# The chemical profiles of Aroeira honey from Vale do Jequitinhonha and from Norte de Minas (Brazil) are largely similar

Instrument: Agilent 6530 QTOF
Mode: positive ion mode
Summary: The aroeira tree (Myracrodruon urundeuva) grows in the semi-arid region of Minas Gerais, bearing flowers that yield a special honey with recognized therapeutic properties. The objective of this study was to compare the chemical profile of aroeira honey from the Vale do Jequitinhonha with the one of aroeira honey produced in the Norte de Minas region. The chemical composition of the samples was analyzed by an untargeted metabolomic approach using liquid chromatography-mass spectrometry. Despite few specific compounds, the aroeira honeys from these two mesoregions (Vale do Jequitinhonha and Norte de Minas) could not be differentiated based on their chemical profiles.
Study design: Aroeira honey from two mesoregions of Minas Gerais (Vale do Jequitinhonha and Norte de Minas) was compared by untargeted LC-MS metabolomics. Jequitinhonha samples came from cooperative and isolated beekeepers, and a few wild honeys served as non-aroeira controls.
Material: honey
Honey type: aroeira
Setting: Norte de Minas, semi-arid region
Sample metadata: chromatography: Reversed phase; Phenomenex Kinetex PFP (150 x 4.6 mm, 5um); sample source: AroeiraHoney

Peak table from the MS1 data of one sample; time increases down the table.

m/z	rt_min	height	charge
140.915	2.10	2.0e3	-
128.022	2.10	1.7e3	-
168.895	2.10	1.7e3	-
178.882	2.10	1.5e3	-
249.046	2.10	1.4e3	-
167.896	2.10	1.3e3	-
110.975	2.10	1.3e3	-
156.959	2.10	1.3e3	-
174.967	2.10	1.3e3	-
220.879	2.10	1.2e3	-
213.960	2.10	1.2e3	-
164.903	2.10	1.1e3	-
230.887	2.10	1.1e3	-
101.977	2.11	3.6e3	-
214.914	2.11	3.3e3	-
143.970	2.11	2.4e3	-
141.960	2.11	1.4e3	-
148.950	2.11	1.3e3	-
132.903	2.11	1.2e3	-
441.299	2.11	1.2e3	-
113.006	2.11	1.1e3	-
347.136	2.11	1.1e3	-
174.991	2.11	9.6e2	-
172.873	2.12	2.5e3	-
179.903	2.12	2.1e3	-
154.907	2.12	1.5e3	-
192.936	2.12	1.3e3	-
145.014	2.12	1.1e3	-
167.960	2.12	1.1e3	-
186.041	2.12	9.8e2	-
109.943	2.12	2.6e3	-
122.096	2.12	2.5e3	-
141.957	2.12	1.6e3	-
234.874	2.12	1.6e3	-
174.873	2.12	1.5e3	-
353.305	2.12	1.0e3	-
239.017	2.12	9.9e2	-
151.029	2.12	9.6e2	-
216.863	2.12	9.6e2	-
265.023	2.13	1.1e3	-
